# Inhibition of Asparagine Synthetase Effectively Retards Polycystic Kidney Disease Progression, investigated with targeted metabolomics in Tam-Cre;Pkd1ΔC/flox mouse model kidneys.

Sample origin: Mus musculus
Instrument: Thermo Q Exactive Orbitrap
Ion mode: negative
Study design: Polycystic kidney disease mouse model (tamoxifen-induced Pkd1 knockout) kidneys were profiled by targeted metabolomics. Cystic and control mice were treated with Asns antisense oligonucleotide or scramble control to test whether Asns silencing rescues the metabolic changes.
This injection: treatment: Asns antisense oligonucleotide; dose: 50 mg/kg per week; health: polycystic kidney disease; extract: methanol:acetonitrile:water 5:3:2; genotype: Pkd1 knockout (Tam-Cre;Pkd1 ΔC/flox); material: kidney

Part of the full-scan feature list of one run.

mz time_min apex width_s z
365.182 1.79 1.7e5 2 -
305.161 1.79 1.5e5 1 -
225.113 1.79 1.4e5 2 -
342.119 1.79 1.3e5 1 -
277.112 1.79 1.1e5 1 -
435.152 1.79 1.0e5 1 -
270.171 1.79 1.0e5 2 -
159.103 1.79 9.9e4 2 -
507.224 1.79 9.0e4 1 -
341.208 1.79 8.9e4 1 -
332.154 1.79 8.1e4 1 -
200.129 1.79 7.4e4 2 -
445.208 1.80 7.1e5 1 1
171.103 1.80 5.5e5 2 -
265.075 1.80 4.1e5 1 -
431.192 1.80 4.1e5 2 1
296.082 1.80 3.9e5 1 -
193.080 1.80 3.0e5 1 -
286.166 1.80 2.7e5 1 -
405.140 1.80 2.5e5 1 -
351.018 1.80 2.5e5 2 -
134.047 1.80 2.4e5 1 -
290.143 1.80 2.1e5 1 -
200.088 1.80 1.9e5 1 -
391.125 1.80 1.6e5 2 -
503.123 1.80 1.2e5 1 -
389.182 1.80 1.1e5 4 -
207.105 1.80 9.6e4 1 -
404.193 1.80 9.5e4 1 -
285.171 1.80 9.3e4 3 -
183.103 1.80 8.8e4 4 -
448.183 1.80 8.4e4 1 -
413.182 1.80 8.3e4 2 -
441.249 1.80 7.2e4 2 -
275.150 1.80 6.5e4 2 -
186.077 1.80 5.9e4 1 -
217.018 1.80 6.7e5 1 -
385.172 1.80 5.9e5 2 1
214.145 1.80 5.1e5 1 -
299.198 1.80 4.1e5 1 -
399.188 1.80 3.2e5 1 1
359.186 1.80 3.1e5 1 -
227.129 1.80 2.4e5 3 -
445.244 1.80 2.2e5 2 -
317.161 1.80 1.8e5 2 -
274.112 1.80 1.8e5 1 -
165.056 1.80 1.5e5 2 -
299.150 1.80 1.4e5 2 -
351.054 1.80 1.3e5 2 -
202.022 1.80 1.2e5 1 -
285.134 1.80 1.2e5 2 -
365.233 1.80 1.1e5 1 -
539.250 1.80 1.1e5 1 -
315.181 1.80 1.0e5 3 -
419.229 1.80 9.6e4 2 -
388.180 1.80 9.0e4 2 -
429.177 1.80 8.7e4 2 -
413.218 1.80 7.9e4 2 -
443.229 1.80 7.2e4 2 -
287.186 1.80 6.4e4 3 -
441.107 1.80 6.4e4 1 -
393.065 1.81 3.1e5 2 -
417.213 1.81 3.1e5 2 -
229.018 1.81 2.3e5 2 -
431.135 1.81 2.3e5 1 -
234.064 1.81 2.3e5 1 -
360.149 1.81 2.3e5 1 -
417.177 1.81 1.7e5 2 -
362.164 1.81 1.7e5 2 -
375.202 1.81 1.6e5 2 -
257.139 1.81 1.6e5 2 -
512.269 1.81 1.4e5 1 -
367.049 1.81 1.2e5 1 -
461.127 1.81 1.1e5 1 -
239.129 1.81 9.8e4 2 -
283.155 1.81 8.8e4 3 -
403.161 1.81 8.5e4 2 -
243.124 1.81 8.1e4 8 -
439.234 1.81 7.0e4 3 -
82.041 1.81 6.7e4 9 -
329.197 1.81 6.5e4 2 -
359.208 1.81 5.9e4 3 -
514.284 1.81 6.4e5 1 1
127.001 1.81 4.2e5 28 -
236.096 1.81 3.5e5 1 -
363.218 1.81 2.8e5 1 1
247.072 1.81 2.1e5 1 -
483.152 1.81 1.9e5 1 -
149.061 1.81 1.9e5 3 -
364.180 1.81 1.4e5 1 -
242.070 1.81 1.3e5 1 -
283.166 1.81 1.2e5 2 -
213.113 1.81 1.2e5 2 -
269.139 1.81 1.2e5 3 -
273.134 1.81 8.9e4 5 -
299.161 1.81 8.9e4 2 -
354.102 1.81 8.7e4 1 -
313.177 1.81 8.7e4 1 -
301.202 1.81 8.1e4 3 -
437.218 1.81 6.8e4 2 -
179.071 1.81 6.4e4 14 -
235.101 1.81 6.1e4 6 -
390.196 1.81 6.1e4 1 -
301.166 1.82 3.9e5 2 -
346.169 1.82 2.0e5 2 -
299.186 1.82 1.4e5 3 -
193.087 1.82 1.4e5 1 -
269.151 1.82 8.8e4 1 -
211.098 1.82 6.5e4 11 -
254.080 1.82 6.4e4 1 -
259.119 1.82 6.4e4 11 -
249.078 1.82 6.6e5 1 2
329.191 1.82 4.5e5 1 -
115.076 1.82 2.3e5 5 -
519.149 1.82 1.8e5 1 -
218.122 1.82 1.6e5 1 -
101.024 1.82 1.4e5 19 -
281.143 1.82 1.4e5 1 -
188.072 1.82 9.0e4 1 -
607.349 1.82 6.4e4 1 -
173.118 1.83 2.7e5 3 -
347.186 1.83 1.1e5 1 -
157.069 1.83 9.9e4 4 -
235.097 1.83 6.7e4 1 -
569.333 1.83 5.2e5 1 1
298.156 1.83 2.3e5 2 -
504.836 1.83 2.2e5 1 -
502.838 1.83 1.9e5 1 -
241.145 1.83 1.7e5 3 -
159.939 1.83 1.4e5 11 -
490.820 1.83 1.3e5 1 -
488.822 1.83 1.2e5 1 -
487.650 1.83 1.1e5 1 -
279.127 1.83 1.1e5 4 -
235.137 1.83 1.0e5 1 -
297.171 1.83 1.0e5 4 -
511.183 1.83 9.9e4 1 -
329.124 1.83 7.3e4 1 -
285.126 1.83 7.0e4 1 -
209.085 1.83 6.8e4 1 -
287.114 1.83 6.5e4 5 -
261.171 1.83 6.0e4 1 -
506.834 1.83 6.0e4 1 -
431.229 1.83 5.9e5 2 1
187.134 1.83 4.6e5 2 1
229.145 1.83 4.5e5 2 1
331.140 1.83 1.8e5 3 -
262.096 1.83 1.3e5 1 2
500.658 1.83 1.1e5 1 -
257.103 1.83 9.4e4 5 -
313.120 1.83 9.0e4 2 -
269.085 1.83 8.7e4 1 -
291.164 1.83 7.3e4 3 -
301.121 1.83 6.9e4 1 -
365.034 1.84 1.7e5 1 -
498.289 1.84 1.3e5 1 -
537.665 1.84 1.3e5 1 2
271.119 1.84 1.2e5 3 -
283.119 1.84 9.5e4 2 -
525.665 1.84 2.9e5 1 2
513.665 1.84 1.6e5 2 -
380.051 1.84 1.4e5 3 -
223.101 1.84 8.5e4 4 -
432.260 1.84 8.3e4 1 -
269.103 1.84 6.9e4 5 -
319.140 1.84 6.5e4 7 -
351.185 1.84 6.0e4 1 -
127.001 1.85 5.6e5 2 -
78.919 1.85 4.8e5 3 -
249.153 1.85 4.5e5 1 -
89.024 1.85 3.3e5 14 -
175.080 1.85 1.6e5 4 -
317.124 1.85 1.4e5 3 -
363.060 1.85 1.3e5 3 -
372.185 1.85 1.2e5 2 -
377.076 1.85 1.1e5 3 -
93.001 1.85 9.8e4 4 -
289.129 1.85 7.4e4 4 -
340.002 1.85 2.0e5 5 -
318.980 1.85 2.0e5 1 -
87.009 1.85 1.6e5 6 -
241.108 1.85 1.1e5 3 -
434.991 1.85 1.0e5 4 -
459.166 1.85 9.5e4 1 -
416.980 1.85 9.0e4 4 -
423.239 1.85 8.1e4 2 -
409.223 1.85 6.9e4 1 -
313.148 1.85 5.9e4 2 -
345.050 1.86 2.2e5 9 1
401.218 1.86 2.2e5 1 -
501.665 1.86 2.1e5 1 2
185.082 1.86 1.6e5 4 -
333.111 1.86 1.1e5 2 -
367.032 1.86 9.9e4 2 -
325.148 1.86 9.7e4 2 -
381.048 1.86 7.6e4 4 -
337.009 1.86 7.4e4 4 -
245.103 1.86 6.2e4 7 -
689.235 1.86 6.1e4 1 -
300.098 1.86 7.2e5 5 1
443.141 1.86 6.7e5 4 1
117.929 1.86 6.0e5 4 -
127.001 1.86 6.0e5 6 -
667.053 1.86 4.4e5 1 1
300.044 1.86 2.4e5 4 -
313.129 1.86 2.3e5 2 1
194.906 1.86 2.2e5 5 -
377.022 1.86 1.9e5 4 -
321.211 1.86 1.3e5 3 -
359.135 1.86 1.1e5 2 -
373.150 1.86 1.1e5 1 -
283.110 1.86 1.0e5 1 -
307.065 1.86 1.0e5 4 -
333.156 1.86 9.5e4 3 -
114.020 1.86 8.1e4 14 -
278.051 1.86 7.2e4 5 -
349.106 1.86 7.0e4 2 -
503.108 1.86 5.9e4 3 -
514.673 1.87 2.2e5 1 2
293.179 1.87 2.2e5 3 -
281.088 1.87 1.0e5 5 -
273.153 1.87 9.5e4 2 -
256.846 1.87 8.3e4 4 -
222.067 1.87 7.3e4 3 -
303.073 1.87 6.5e4 4 -
342.001 1.87 6.0e4 5 -
286.083 1.87 6.4e5 5 1
305.032 1.87 2.0e5 7 -
327.164 1.87 2.0e5 2 -
276.054 1.87 1.8e5 5 -
118.927 1.87 1.7e5 7 -
341.000 1.87 9.8e4 5 -
259.155 1.87 9.6e4 6 -
326.122 1.87 8.5e4 2 -
301.158 1.87 7.1e4 1 -
201.906 1.87 6.6e4 5 -
251.114 1.87 6.0e4 5 -
412.966 1.88 2.8e5 1 -
368.977 1.88 1.9e5 1 -
304.036 1.88 6.3e4 4 -
267.073 1.88 2.1e5 5 -
436.283 1.88 1.9e5 5 1
237.117 1.88 1.5e5 1 -
321.081 1.88 1.3e5 4 -
392.211 1.88 1.1e5 1 -
261.026 1.88 1.1e5 4 -
215.092 1.88 9.0e4 4 -
321.156 1.88 8.7e4 3 -
146.966 1.88 8.0e4 5 -
302.073 1.88 5.5e5 5 -
121.030 1.88 4.0e5 6 -
146.025 1.88 3.6e5 3 1
573.292 1.88 9.5e4 2 -
355.195 1.88 8.9e4 4 -
287.169 1.88 8.8e4 2 -
449.130 1.88 8.3e4 5 -
335.226 1.88 5.9e4 2 -
279.048 1.88 5.8e4 4 -
293.143 1.89 5.2e5 1 -
307.195 1.89 2.4e5 5 -
211.134 1.89 1.8e5 2 -
155.071 1.89 1.2e5 9 -
106.041 1.89 9.3e4 2 -
161.936 1.89 7.5e4 8 -
320.190 1.89 7.3e4 1 -
71.014 1.89 6.7e4 68 -
353.179 1.89 6.0e4 2 -
201.113 1.89 2.2e5 2 -
295.137 1.89 1.9e5 2 -
99.045 1.89 8.4e4 11 -
343.159 1.89 8.2e4 2 -
285.207 1.89 7.9e4 1 -
265.130 1.89 7.9e4 1 -
495.260 1.89 6.0e4 2 -
315.181 1.90 5.6e5 1 -
160.936 1.90 5.1e5 10 -
185.118 1.90 3.9e5 2 -
285.117 1.90 3.0e5 1 -
201.150 1.90 2.5e5 2 -
482.261 1.90 2.2e5 2 1
135.045 1.90 1.5e5 2 -
341.179 1.90 1.3e5 4 -
263.169 1.90 1.2e5 2 -
403.234 1.90 1.0e5 2 -
379.197 1.90 6.1e4 5 -
418.227 1.90 1.5e5 2 1
342.101 1.90 1.2e5 2 -
310.164 1.90 1.2e5 2 -
255.010 1.90 1.2e5 2 -
304.213 1.90 1.2e5 1 -
255.160 1.90 8.2e4 7 -
225.150 1.90 8.2e4 2 -
324.179 1.90 7.3e4 1 -
197.118 1.90 7.0e4 6 -
182.989 1.91 2.5e5 5 -
283.137 1.91 1.9e5 1 -
315.145 1.91 1.4e5 4 -
249.023 1.91 1.0e5 1 -
349.187 1.91 1.0e5 1 -
540.331 1.91 8.4e4 2 -
366.165 1.91 8.0e4 4 -
246.153 1.91 1.6e5 1 -
119.035 1.91 1.1e5 14 -
221.129 1.91 9.1e4 2 -
113.061 1.91 7.8e4 11 -
161.100 1.92 6.4e5 9 -
534.984 1.92 2.6e5 1 -
520.368 1.92 1.3e5 1 -
506.989 1.92 1.3e5 1 -
685.457 1.92 1.1e5 2 -
417.102 1.92 9.3e4 1 -
406.227 1.92 7.2e4 2 -
213.056 1.92 5.9e4 1 -
555.376 1.92 5.7e5 1 1
345.172 1.92 5.2e5 2 -
661.367 1.92 3.3e5 2 1
199.134 1.92 2.9e5 2 -
69.296 1.92 2.1e5 2 -
577.358 1.92 2.1e5 1 -
225.062 1.92 2.1e5 1 -
540.367 1.92 1.7e5 4 1
392.977 1.92 1.3e5 1 -
526.351 1.92 1.3e5 2 -
515.290 1.92 1.1e5 2 -
607.480 1.92 1.0e5 1 -
156.991 1.92 9.6e4 14 -
361.167 1.92 7.8e4 1 -
103.004 1.92 7.3e4 3 -
263.129 1.92 7.2e4 1 -
357.174 1.92 7.2e4 2 -
193.087 1.92 6.7e4 3 -
582.378 1.93 6.9e5 4 1
568.362 1.93 3.7e5 4 1
309.153 1.93 3.4e5 2 1
263.165 1.93 2.3e5 1 -
595.289 1.93 2.3e5 1 1
476.979 1.93 1.9e5 1 -
307.159 1.93 1.9e5 1 -
253.051 1.93 1.5e5 2 -
253.093 1.93 1.5e5 9 -
301.129 1.93 1.2e5 3 -
327.145 1.93 7.1e4 5 -
359.066 1.93 4.2e5 8 -
216.854 1.93 3.3e5 3 -
544.268 1.93 2.5e5 2 1
333.136 1.93 2.4e5 1 -
543.340 1.93 2.3e5 1 -
479.302 1.93 2.1e5 1 -
313.115 1.93 1.7e5 6 -
643.289 1.93 1.5e5 1 -
359.171 1.93 1.2e5 9 -
270.208 1.93 8.6e4 2 -
664.420 1.93 6.2e4 4 -
79.957 1.93 4.5e5 4 -
365.073 1.93 4.4e5 1 -
266.148 1.93 3.5e5 1 -
587.308 1.93 3.0e5 1 -
244.138 1.93 2.2e5 3 -
208.109 1.93 2.0e5 11 -
444.242 1.93 1.9e5 2 1
239.067 1.93 1.8e5 1 -
249.150 1.93 1.6e5 1 -
397.078 1.93 1.5e5 1 -
79.958 1.93 1.4e5 3 -
87.045 1.93 1.1e5 9 -
217.854 1.93 7.6e4 3 -
126.965 1.94 7.1e5 19 -
283.104 1.94 4.5e5 9 -
144.046 1.94 3.2e5 2 -
569.391 1.94 2.0e5 1 -
295.086 1.94 1.7e5 6 -
331.192 1.94 1.4e5 1 -
531.285 1.94 1.2e5 1 -
641.091 1.94 9.8e4 19 -
128.035 1.94 9.0e4 3 -
224.122 1.94 8.2e4 5 -
746.554 1.94 7.9e4 9 -
145.051 1.94 6.7e4 8 -
763.562 1.94 6.5e4 5 -
321.174 1.94 4.8e5 2 1
373.203 1.94 2.4e5 3 -
621.495 1.94 1.5e5 2 -
208.105 1.94 1.3e5 11 -
699.473 1.94 1.3e5 1 -
261.985 1.94 9.2e4 4 -
331.176 1.94 8.4e4 5 -
239.093 1.94 8.3e4 5 -
118.016 1.94 5.9e4 7 -
359.187 1.95 4.8e5 3 1
253.145 1.95 4.5e5 2 -
303.200 1.95 4.4e5 2 1
243.160 1.95 4.0e5 2 -
583.407 1.95 4.0e5 1 1
675.382 1.95 3.5e5 1 1
129.092 1.95 3.4e5 4 -
571.289 1.95 3.0e5 1 1
72.800 1.95 1.9e5 2 -
610.409 1.95 1.3e5 6 -
209.155 1.95 1.0e5 2 -
238.098 1.95 8.3e4 10 -
